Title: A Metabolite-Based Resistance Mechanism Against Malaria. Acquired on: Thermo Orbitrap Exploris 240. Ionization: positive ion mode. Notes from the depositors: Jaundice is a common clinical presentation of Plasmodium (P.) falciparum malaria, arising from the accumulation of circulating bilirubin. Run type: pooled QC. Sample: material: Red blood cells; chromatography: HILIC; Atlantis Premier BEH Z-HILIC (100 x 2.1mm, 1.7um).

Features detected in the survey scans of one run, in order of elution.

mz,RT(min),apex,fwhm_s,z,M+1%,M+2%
185.9830,3.86,3.0e5,49,-,-,-
130.0972,3.86,8.7e4,19,-,-,-
130.1587,3.90,2.5e5,24,-,-,-
237.0462,3.90,6.8e4,20,-,-,-
104.1108,3.91,1.1e5,8,-,-,-
308.1269,3.93,5.3e4,17,-,-,-
214.1434,3.94,1.2e5,16,-,-,-
102.1275,3.96,1.4e5,103,-,-,-
221.1694,3.97,3.8e4,15,-,-,-
194.1171,4.00,1.8e5,7,-,-,-
198.1485,4.03,7.2e4,42,-,-,-
292.0957,4.03,5.6e4,20,-,-,-
243.1825,4.05,6.8e4,20,-,-,-
130.1588,4.10,2.7e5,22,-,-,-
281.1491,4.10,5.7e4,22,-,-,-
83.0602,4.11,2.4e5,23,-,-,-
174.1485,4.13,8.4e4,20,-,-,-
206.1205,4.14,1.1e5,21,-,-,-
75.0551,4.14,5.1e4,16,-,-,-
195.1224,4.16,4.6e5,58,-,-,-
194.1172,4.16,1.9e5,13,-,-,-
160.1295,4.16,1.8e5,14,-,-,-
240.1519,4.16,6.2e4,102,-,-,-
238.1434,4.16,3.8e4,23,-,-,-
162.1371,4.17,1.2e5,16,1,12,-
653.1402,4.17,4.5e4,16,-,-,-
160.1268,4.17,4.1e4,14,-,-,-
375.3211,4.20,1.8e5,14,1,19,-
273.1382,4.20,1.7e5,48,-,-,-
202.9732,4.20,1.1e5,12,-,-,-
259.1226,4.20,8.7e4,44,-,-,-
263.1386,4.20,6.5e4,24,-,-,-
152.1180,4.20,4.8e4,33,-,-,-
246.1332,4.20,4.8e4,15,-,-,-
101.0595,4.22,3.4e5,19,1,7,-
374.3007,4.22,3.3e5,12,1,21,-
651.1444,4.22,1.4e5,15,1,39,-
393.3384,4.22,1.3e5,22,1,29,-
127.0724,4.22,9.8e4,10,-,-,-
287.1538,4.22,9.7e4,46,-,-,-
313.1249,4.22,6.6e4,11,-,-,-
150.0547,4.22,5.1e4,16,-,-,-
654.1308,4.22,4.6e4,15,1,40,-
269.0876,4.23,3.4e5,18,1,12,-
291.0695,4.23,1.5e5,18,1,13,-
307.0434,4.23,1.2e5,18,-,-,-
187.1519,4.23,7.9e4,29,-,-,-
203.9708,4.23,6.5e4,12,-,-,-
272.2328,4.23,5.9e4,16,-,-,-
331.1177,4.23,4.2e4,53,-,-,-
137.0455,4.25,3.6e5,19,1,6,-
160.1379,4.25,2.3e5,4,1,10,40
201.9754,4.25,1.7e5,12,-,-,-
388.3164,4.25,6.8e4,17,-,-,-
107.9666,4.25,5.4e4,17,-,-,-
160.1410,4.25,5.0e4,17,-,-,-
123.9405,4.25,4.8e4,16,-,-,-
151.1438,4.27,4.1e5,12,1,7,-
83.0602,4.34,2.4e5,29,-,-,-
194.1172,4.36,1.9e5,8,-,-,-
217.1042,4.37,3.7e4,24,-,-,-
160.1294,4.39,8.9e4,7,-,-,-
112.0503,4.39,7.3e4,19,-,-,-
134.0809,4.39,5.4e4,14,-,-,-
237.0463,4.47,4.8e4,19,-,-,-
111.0914,4.48,2.5e5,93,-,-,-
194.1172,4.51,1.9e5,10,-,-,-
184.9852,4.54,3.0e5,48,-,-,-
171.1489,4.56,2.9e5,62,-,-,-
72.0806,4.56,1.1e5,36,-,-,-
184.1077,4.57,5.9e4,17,-,-,-
260.1235,4.59,6.5e4,21,-,-,-
365.1272,4.60,9.2e4,48,-,-,-
98.0711,4.65,4.5e4,69,-,-,-
60.0443,4.67,5.1e5,17,-,-,-
708.4926,4.68,4.0e4,73,-,-,-
172.1329,4.71,2.6e5,54,-,-,-
111.0551,4.71,5.4e4,64,-,-,-
382.1789,4.73,6.7e4,18,1,24,-
127.1228,4.73,4.7e4,19,-,-,-
167.0831,4.73,4.1e4,5,-,-,-
660.2129,4.74,5.9e4,15,1,46,-
268.0723,4.74,5.0e4,17,-,-,-
684.1631,4.74,4.3e4,33,1,48,-
246.0903,4.76,4.7e5,18,1,12,6
284.0461,4.76,5.9e4,12,-,-,-
100.1119,4.77,1.3e5,68,-,-,-
188.1278,4.77,1.3e5,67,-,-,-
172.1005,4.77,4.0e4,11,-,-,-
86.0962,4.79,4.4e5,5,-,-,-
139.1188,4.79,2.0e5,5,-,-,-
198.1599,4.79,5.8e4,19,-,-,-
388.3164,4.80,4.7e4,18,-,-,-
172.1110,4.82,4.4e4,6,-,-,-
83.0602,4.85,2.2e5,9,-,-,-
281.1492,4.87,1.4e5,17,1,23,-
192.0105,4.87,1.3e5,13,-,-,-
353.2066,4.87,5.0e4,19,-,-,-
107.0489,4.87,4.5e4,17,-,-,-
270.1544,4.87,3.7e4,11,-,-,-
205.1198,4.88,1.3e5,7,-,-,-
268.0111,4.88,8.0e4,18,-,-,-
341.2429,4.88,6.9e4,39,-,-,-
409.0663,4.88,5.1e4,19,-,-,-
139.1225,4.88,5.1e4,6,-,-,-
125.0972,4.88,4.4e4,7,-,-,-
276.1009,4.88,4.1e4,10,-,-,-
325.2480,4.88,3.7e4,62,-,-,-
302.1164,4.90,2.6e5,18,1,16,-
787.2742,4.90,1.5e5,17,-,-,-
210.0496,4.90,6.2e4,15,-,-,-
85.0282,4.90,5.8e4,7,-,-,-
133.0986,4.90,5.1e4,6,-,-,-
325.0877,4.90,4.6e4,10,-,-,-
166.0777,4.90,3.6e4,19,-,-,-
121.0839,4.91,4.5e5,16,-,-,-
171.1028,4.91,3.9e5,17,-,-,-
166.0818,4.91,2.7e5,16,-,-,-
149.0595,4.91,2.5e5,19,-,-,-
172.1010,4.91,8.7e4,10,-,-,-
155.0796,4.91,7.4e4,13,-,-,-
367.1428,4.91,6.1e4,16,-,-,-
558.2005,4.91,4.4e4,14,-,-,-
166.0949,4.91,4.2e4,12,-,-,-
294.1279,4.91,3.9e4,11,-,-,-
142.0973,4.91,3.6e4,18,-,-,-
196.0939,4.93,1.9e5,12,-,-,-
410.0639,4.93,6.9e4,11,-,-,-
166.0932,4.93,6.8e4,15,-,-,-
542.2059,4.93,6.5e4,27,-,-,-
282.1807,4.93,4.1e4,12,-,-,-
260.1060,4.93,4.0e4,20,-,-,-
559.1812,4.93,3.8e4,10,-,-,-
658.2055,4.93,3.6e4,17,-,-,-
204.1151,4.94,4.4e5,30,-,-,-
158.1172,4.94,2.6e5,7,-,-,-
205.1196,4.94,2.1e5,4,-,-,-
495.3421,4.94,1.2e5,19,1,32,-
167.0832,4.94,1.2e5,13,-,-,-
190.0859,4.94,1.0e5,17,-,-,-
269.0088,4.94,9.7e4,9,-,-,-
172.1112,4.94,6.1e4,7,-,-,-
173.1030,4.94,4.8e4,12,-,-,-
553.1609,4.94,4.7e4,7,-,-,-
159.1126,4.94,4.5e4,27,-,-,-
210.1096,4.94,3.7e4,20,-,-,-
173.1094,4.96,3.6e5,14,1,17,-
103.0540,4.96,9.8e4,10,-,-,-
388.0819,4.96,7.5e4,12,-,-,-
336.1696,4.96,6.5e4,21,-,-,-
190.1435,4.96,5.3e4,15,-,-,-
350.1852,4.96,4.8e4,17,-,-,-
175.0417,4.96,4.6e4,8,-,-,-
315.0753,4.96,4.3e4,10,-,-,-
264.0299,4.96,3.9e4,6,-,-,-
389.0793,4.96,3.9e4,12,-,-,-
137.0707,4.98,2.6e5,13,-,-,-
131.0490,4.98,1.2e5,17,-,-,-
387.0843,4.98,9.6e4,16,-,-,-
783.2609,4.98,7.9e4,19,-,-,-
788.2775,4.98,7.3e4,15,-,-,-
779.2588,4.98,4.9e4,15,-,-,-
182.1285,4.98,4.5e4,18,-,-,-
803.2358,4.98,4.1e4,17,-,-,-
76.0392,4.99,3.6e5,64,-,-,-
226.0236,4.99,4.5e4,19,-,-,-
277.1043,4.99,3.9e4,43,-,-,-
114.0911,4.99,3.9e4,35,-,-,-
166.0823,5.01,1.8e5,4,-,-,-
204.1619,5.01,8.5e4,4,-,-,-
462.3611,5.01,6.1e4,23,-,-,-
204.1507,5.01,5.4e4,7,-,-,-
501.3623,5.01,4.3e4,15,-,-,-
132.1215,5.01,3.8e4,14,-,-,-
290.9907,5.01,3.7e4,15,-,-,-
353.0999,5.02,9.1e4,12,-,-,-
146.9801,5.02,7.0e4,36,-,-,-
354.0977,5.02,5.3e4,11,-,-,-
229.1988,5.02,5.3e4,31,-,-,-
415.0863,5.02,4.2e4,13,-,-,-
375.0818,5.02,4.1e4,7,-,-,-
205.1197,5.04,4.8e5,5,-,-,-
166.0893,5.04,3.7e5,13,1,14,-
159.1207,5.04,4.4e4,22,-,-,-
138.0741,5.04,4.3e4,8,-,-,-
161.1282,5.04,3.6e4,14,-,-,-
120.1017,5.05,8.3e4,54,-,-,-
184.1442,5.05,6.5e4,28,-,-,-
162.1122,5.05,5.5e4,24,-,-,-
102.0904,5.05,5.3e4,16,-,-,-
368.2191,5.05,4.9e4,7,-,-,-
280.2630,5.05,3.8e4,17,-,-,-
175.9543,5.07,5.8e4,20,-,-,-
122.0810,5.07,5.4e4,12,-,-,-
85.0283,5.08,2.2e5,18,-,-,-
133.0987,5.08,2.0e5,10,-,-,-
407.2380,5.08,1.2e5,12,-,-,-
204.1044,5.08,9.0e4,15,-,-,-
745.2747,5.08,5.4e4,15,-,-,-
620.1660,5.08,4.7e4,23,-,-,-
332.3238,5.08,4.1e4,9,-,-,-
204.1327,5.10,2.6e5,18,-,-,-
240.1226,5.10,1.6e5,20,-,-,-
204.1623,5.10,1.2e5,17,-,-,-
298.2736,5.10,6.4e4,11,-,-,-
204.0785,5.10,6.3e4,11,-,-,-
204.1469,5.10,6.3e4,19,-,-,-
68.4643,5.10,5.6e4,18,-,-,-
769.2513,5.10,5.1e4,15,-,-,-
279.0929,5.10,4.7e4,79,-,-,-
91.1066,5.10,4.6e4,5,-,-,-
359.2898,5.10,3.8e4,15,-,-,-
243.1699,5.11,1.0e5,20,-,-,-
132.1080,5.11,8.2e4,11,-,-,-
229.1543,5.11,5.2e4,26,-,-,-
684.1630,5.11,4.2e4,19,-,-,-
158.1173,5.13,3.8e5,17,-,-,-
85.0277,5.13,1.5e5,18,-,-,-
145.0493,5.13,1.3e5,23,-,-,-
85.0267,5.13,1.0e5,21,-,-,-
173.1281,5.13,8.7e4,19,-,-,-
319.2221,5.13,7.4e4,18,-,-,-
681.4823,5.13,6.9e4,28,-,-,-
132.1050,5.14,4.5e5,13,-,-,-
461.3577,5.14,2.6e5,20,-,-,-
275.0531,5.14,1.4e5,15,-,-,-
234.0265,5.14,1.3e5,12,-,-,-
794.5464,5.14,1.1e5,17,1,58,-
168.0686,5.14,9.3e4,36,-,-,-
321.1111,5.14,6.9e4,10,-,-,-
365.1211,5.14,6.6e4,9,-,-,-
447.2019,5.14,5.5e4,9,-,-,-
578.2956,5.14,3.8e4,4,-,-,-
658.5089,5.14,3.7e4,18,-,-,-
133.0987,5.16,2.5e5,9,-,-,-
204.1127,5.16,2.5e5,8,-,-,-
204.1364,5.16,1.8e5,10,-,-,-
100.1119,5.16,1.3e5,3,-,-,-
319.1156,5.16,1.3e5,12,-,-,-
204.0831,5.16,1.2e5,15,-,-,-
754.2867,5.16,7.7e4,18,-,-,-
277.0485,5.16,7.7e4,14,-,-,-
204.1668,5.16,5.5e4,12,-,-,-
313.1250,5.16,5.5e4,10,-,-,-
204.1647,5.16,5.0e4,18,-,-,-
156.1129,5.16,4.7e4,74,-,-,-
356.2790,5.16,4.2e4,6,-,-,-
451.2077,5.16,4.2e4,12,-,-,-
326.2529,5.16,3.8e4,20,-,-,-
204.1091,5.17,1.1e5,16,-,-,-
235.0244,5.17,5.8e4,15,-,-,-
206.0244,5.17,4.6e4,11,-,-,-
527.4339,5.17,4.0e4,17,-,-,-
236.0221,5.19,5.9e4,13,-,-,-
204.0962,5.19,5.6e4,22,-,-,-
204.0882,5.19,4.7e4,8,-,-,-
205.1197,5.21,4.3e5,10,1,10,-
138.1154,5.21,2.6e5,15,-,-,-
204.1108,5.21,1.7e5,19,-,-,-
204.1070,5.21,1.3e5,17,-,-,-
276.0510,5.21,6.9e4,14,-,-,-
187.1260,5.21,4.5e4,151,-,-,-
520.3317,5.21,4.5e4,219,-,-,-
450.2101,5.21,4.3e4,9,-,-,-
176.0655,5.21,4.3e4,18,-,-,-
102.0905,5.21,4.3e4,11,-,-,-
257.0064,5.22,7.4e4,12,-,-,-
212.1060,5.22,7.2e4,38,-,-,-
204.1430,5.22,6.9e4,25,-,-,-
341.0976,5.22,6.3e4,15,-,-,-
204.0926,5.22,5.5e4,22,-,-,-
298.0329,5.22,4.9e4,16,-,-,-
155.1064,5.22,4.4e4,8,-,-,-
619.1625,5.24,1.0e5,35,-,-,-
269.0876,5.24,7.8e4,12,-,-,-
209.0915,5.24,7.4e4,12,-,-,-
192.0395,5.24,5.1e4,6,-,-,-
357.0715,5.24,3.6e4,7,-,-,-
79.0210,5.25,4.3e5,9,-,-,-
307.0434,5.25,9.1e4,11,-,-,-
226.1799,5.25,5.6e4,12,-,-,-
204.2007,5.25,4.3e4,13,-,-,-
124.0391,5.25,4.1e4,14,-,-,-
619.1842,5.25,4.0e4,27,-,-,-
190.9789,5.25,3.9e4,30,-,-,-
171.1377,5.25,3.8e4,19,-,-,-
397.1533,5.27,5.8e4,13,-,-,-
483.4076,5.27,4.3e4,6,-,-,-
70.0650,5.27,4.1e4,41,-,-,-
204.0461,5.27,3.7e4,7,-,-,-
76.0391,5.28,3.2e5,24,-,-,-
243.2791,5.28,8.9e4,12,-,-,-
139.1224,5.28,7.6e4,5,-,-,-
706.2182,5.28,7.4e4,17,1,50,-
242.0786,5.28,5.1e4,13,-,-,-
700.1369,5.30,6.9e4,15,-,-,-
364.3416,5.30,5.5e4,13,-,-,-
83.0602,5.31,2.3e5,42,-,-,-
199.1802,5.31,1.4e5,137,-,-,-
332.3257,5.31,5.2e4,10,-,-,-
118.0860,5.33,2.9e5,91,1,7,-
97.0758,5.33,9.8e4,19,-,-,-
160.0965,5.33,6.0e4,13,-,-,-
195.1224,5.34,4.2e5,6,-,-,-
202.1436,5.34,2.0e5,13,-,-,-
374.3007,5.34,1.5e5,11,1,22,-
117.1021,5.34,5.3e4,15,-,-,-
233.0782,5.34,4.4e4,15,-,-,-
158.1536,5.34,4.1e4,18,-,-,-
375.3211,5.34,4.0e4,10,-,-,-
262.1737,5.34,3.9e4,6,-,-,-
192.1227,5.36,3.9e5,75,1,9,48
159.1489,5.36,1.2e5,12,-,-,-
707.4898,5.36,9.3e4,13,1,50,-
388.3164,5.36,4.6e4,15,-,-,-
262.1554,5.36,4.6e4,10,-,-,-
342.3109,5.36,3.8e4,7,-,-,-
69.0446,5.38,5.0e4,18,-,-,-
129.1021,5.38,3.9e4,24,-,-,-
72.0806,5.39,9.3e4,24,-,-,-
60.0443,5.41,2.9e5,6,-,-,-
204.1177,5.41,1.9e5,5,-,-,-
79.0211,5.42,3.5e5,6,-,-,-
142.0860,5.42,8.5e4,19,-,-,-
262.0852,5.42,7.8e4,15,-,-,-
166.0859,5.44,1.8e5,19,-,-,-
330.0879,5.44,6.4e4,10,-,-,-
336.1696,5.44,6.0e4,14,-,-,-
132.0982,5.45,2.2e5,6,-,-,-
260.1059,5.45,8.3e4,16,-,-,-
133.0987,5.45,7.6e4,6,-,-,-
265.1015,5.45,5.1e4,6,-,-,-
79.0210,5.47,4.1e5,28,-,-,-
237.0867,5.47,4.9e4,12,-,-,-
259.1226,5.47,4.4e4,29,-,-,-
60.0443,5.48,2.9e5,14,-,-,-
217.1543,5.50,7.2e4,18,-,-,-
92.1100,5.51,4.4e5,7,-,-,-
368.2192,5.51,5.7e4,36,-,-,-
795.5500,5.53,4.0e4,19,-,-,-
748.2732,5.54,2.4e5,19,-,-,-
80.0493,5.54,5.9e4,26,-,-,-
140.9955,5.54,3.7e4,17,-,-,-
260.1237,5.56,1.2e5,11,-,-,-
144.0967,5.58,2.9e5,9,-,-,-
139.1225,5.58,8.5e4,19,-,-,-
144.0916,5.58,7.2e4,19,-,-,-
132.0934,5.58,4.7e4,19,-,-,-
279.0928,5.58,3.7e4,45,-,-,-
87.0996,5.59,4.1e5,10,-,-,-
134.1083,5.59,8.0e4,15,-,-,-
265.1201,5.59,5.8e4,21,-,-,-
298.0330,5.59,3.8e4,21,-,-,-
747.2699,5.61,4.8e5,19,-,-,-
133.0987,5.61,1.8e5,15,-,-,-
116.0817,5.61,8.9e4,11,-,-,-
138.1218,5.61,4.9e4,15,-,-,-
277.0486,5.61,4.6e4,15,-,-,-
271.0721,5.61,4.4e4,6,-,-,-
265.0555,5.61,3.8e4,7,-,-,-
132.1046,5.62,4.9e5,12,-,-,-
132.0983,5.62,3.8e5,9,1,8,-
69.0697,5.62,2.1e5,14,-,-,-
461.3578,5.62,2.0e5,20,-,-,-
319.1156,5.62,1.5e5,12,1,15,-
132.1070,5.62,1.0e5,8,-,-,-
132.0948,5.62,8.9e4,6,-,-,-
749.2759,5.62,6.9e4,16,-,-,-
451.2079,5.62,6.9e4,13,-,-,-
84.0806,5.62,6.1e4,14,-,-,-
319.0357,5.62,4.5e4,12,-,-,-
139.1152,5.62,4.2e4,18,-,-,-
219.1700,5.62,3.9e4,11,-,-,-
144.1076,5.64,1.5e5,15,-,-,-
259.1760,5.64,6.1e4,10,-,-,-
754.2867,5.64,5.6e4,19,-,-,-
144.0863,5.64,4.9e4,19,-,-,-
144.0752,5.64,4.9e4,12,-,-,-
527.2490,5.64,4.4e4,12,-,-,-
138.1155,5.65,2.6e5,17,-,-,-
257.0066,5.65,7.6e4,16,-,-,-
244.0924,5.65,6.6e4,12,-,-,-
175.9543,5.65,6.4e4,13,-,-,-
309.1779,5.65,5.2e4,13,-,-,-
144.0556,5.65,5.1e4,17,-,-,-
276.0510,5.65,4.9e4,17,-,-,-
600.4671,5.65,4.7e4,37,-,-,-
320.1134,5.65,3.9e4,16,-,-,-
212.1642,5.65,3.8e4,7,-,-,-
176.0655,5.65,3.6e4,22,-,-,-
175.0863,5.67,1.3e5,11,-,-,-
234.0267,5.67,1.1e5,19,-,-,-
275.0532,5.67,9.3e4,19,-,-,-
447.2016,5.67,7.5e4,5,-,-,-
341.0976,5.67,5.8e4,16,-,-,-
462.3612,5.67,5.7e4,11,-,-,-
181.9879,5.67,5.7e4,19,-,-,-
265.1653,5.67,5.0e4,11,-,-,-
408.1055,5.67,4.0e4,7,-,-,-
222.0890,5.67,3.8e4,15,-,-,-
